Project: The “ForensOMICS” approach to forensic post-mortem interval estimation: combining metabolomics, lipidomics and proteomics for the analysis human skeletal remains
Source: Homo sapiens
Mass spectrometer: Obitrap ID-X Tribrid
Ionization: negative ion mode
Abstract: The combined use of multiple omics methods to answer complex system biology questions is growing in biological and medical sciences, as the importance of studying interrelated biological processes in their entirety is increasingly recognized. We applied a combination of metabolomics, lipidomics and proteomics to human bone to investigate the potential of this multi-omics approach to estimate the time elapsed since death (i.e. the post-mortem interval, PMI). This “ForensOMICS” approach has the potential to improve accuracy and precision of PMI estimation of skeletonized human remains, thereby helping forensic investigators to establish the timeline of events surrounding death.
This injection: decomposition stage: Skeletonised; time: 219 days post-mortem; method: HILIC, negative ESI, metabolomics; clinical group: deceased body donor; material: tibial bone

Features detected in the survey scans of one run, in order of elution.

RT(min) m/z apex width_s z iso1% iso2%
5.41 786.565 2.9e4 6 - - -
5.41 1122.774 2.8e4 9 - - -
5.42 903.569 9.2e4 7 1 53 -
5.43 745.546 1.2e5 6 1 44 -
5.43 474.357 5.4e4 4 - - -
5.43 819.527 4.3e4 7 - - -
5.43 1039.762 3.7e4 7 1 80 -
5.44 785.563 1.3e5 7 - - -
5.44 835.612 1.1e5 7 - - -
5.44 845.543 7.8e4 7 1 64 -
5.44 891.511 6.3e4 5 - - -
5.44 827.507 5.2e4 7 1 43 -
5.45 696.550 1.4e5 7 1 44 15
5.45 616.495 8.1e4 6 - - -
5.45 1191.763 7.5e4 6 1 78 25
5.45 909.572 7.3e4 8 1 55 -
5.45 957.652 3.1e4 10 1 74 -
5.45 826.512 2.7e4 6 - - -
5.46 535.374 8.4e4 6 - - -
5.46 633.495 3.2e4 7 - - -
5.46 1156.687 2.9e4 6 1 72 -
5.47 518.383 1.4e5 7 1 34 12
5.47 1139.696 1.4e5 7 1 77 -
5.49 472.377 7.0e4 6 1 41 -
5.49 632.359 5.9e4 6 1 47 -
5.49 536.377 3.2e4 6 - - -
5.49 1115.651 2.8e4 7 1 70 -
5.50 749.542 1.1e5 7 1 40 -
5.50 562.456 1.0e5 6 - - -
5.50 679.524 4.3e4 5 1 34 -
5.51 453.429 4.4e4 7 1 44 -
5.52 510.349 3.2e4 13 - - -
5.52 497.261 2.7e4 7 - - -
5.53 467.445 1.5e5 7 1 41 12
5.53 446.374 1.0e5 6 1 35 -
5.53 1080.656 2.8e4 9 - - -
5.54 1053.636 5.5e4 7 - - -
5.54 1134.704 2.9e4 9 - - -
5.54 519.403 1.2e5 5 1 39 -
5.54 1107.683 1.1e5 9 1 83 -
5.54 1117.712 5.8e4 9 1 88 -
5.54 1110.684 5.0e4 9 - - -
5.54 677.521 4.2e4 9 - - -
5.54 1063.664 4.2e4 6 - - -
5.54 401.923 3.5e4 19 - - -
5.54 679.386 3.0e4 7 - - -
5.55 885.591 9.1e4 9 1 58 -
5.55 771.593 2.8e4 7 - - -
5.57 1081.666 8.0e4 9 1 71 -
5.57 834.593 7.7e4 8 - - -
5.57 707.516 5.1e4 6 1 50 -
5.57 646.376 3.4e4 7 1 50 -
5.57 1054.640 3.0e4 7 1 92 -
5.58 532.399 5.2e4 7 1 45 -
5.58 1091.692 5.1e4 7 1 83 -
5.58 856.613 3.6e4 7 1 59 -
5.58 595.418 3.3e4 6 - - -
5.59 549.388 4.2e4 5 - - -
5.60 789.483 3.3e4 8 - - -
5.61 1093.668 6.3e4 11 1 77 -
5.61 532.377 3.5e4 5 - - -
5.61 1103.691 3.3e4 11 1 80 -
5.61 672.522 3.1e4 5 - - -
5.62 731.329 4.4e4 28 - - -
5.62 1083.667 3.8e4 9 1 52 -
5.62 1122.700 3.6e4 7 1 58 -
5.63 1105.711 9.1e4 6 1 57 -
5.63 1077.660 8.5e4 6 1 70 34
5.63 493.460 4.6e4 8 1 40 -
5.63 605.440 2.9e4 9 - - -
5.64 607.419 8.9e4 6 1 44 -
5.64 431.351 5.7e4 7 1 36 -
5.65 636.443 4.7e4 6 1 39 -
5.65 522.450 4.4e4 6 1 49 -
5.66 682.433 1.3e5 6 - - -
5.66 846.682 7.8e4 7 1 43 16
5.66 526.445 5.1e4 6 1 46 -
5.66 477.357 3.2e4 8 - - -
5.68 753.526 1.3e5 7 1 65 -
5.69 648.458 4.0e4 5 - - -
5.69 577.481 3.0e4 6 1 54 -
5.70 728.446 5.9e4 7 - - -
5.70 700.489 4.6e4 7 1 46 -
5.70 603.464 4.1e4 8 - - -
5.70 754.461 3.5e4 8 1 65 -
5.70 1167.720 2.8e4 6 - - -
5.71 542.476 5.5e4 6 1 46 -
5.71 656.469 4.3e4 5 - - -
5.71 1165.709 3.2e4 7 - - -
5.72 605.472 1.2e5 6 1 37 -
5.72 702.459 1.0e5 6 1 45 -
5.72 564.534 5.0e4 5 1 38 -
5.73 1158.751 6.7e4 5 1 106 84
5.73 765.573 6.2e4 10 - - -
5.73 1155.683 6.1e4 3 1 50 47
5.73 1122.773 5.5e4 4 1 60 -
5.73 1132.735 4.9e4 5 1 73 55
5.73 1168.780 4.6e4 6 1 60 -
5.73 1166.716 4.0e4 7 - - -
5.73 758.540 3.4e4 7 - - -
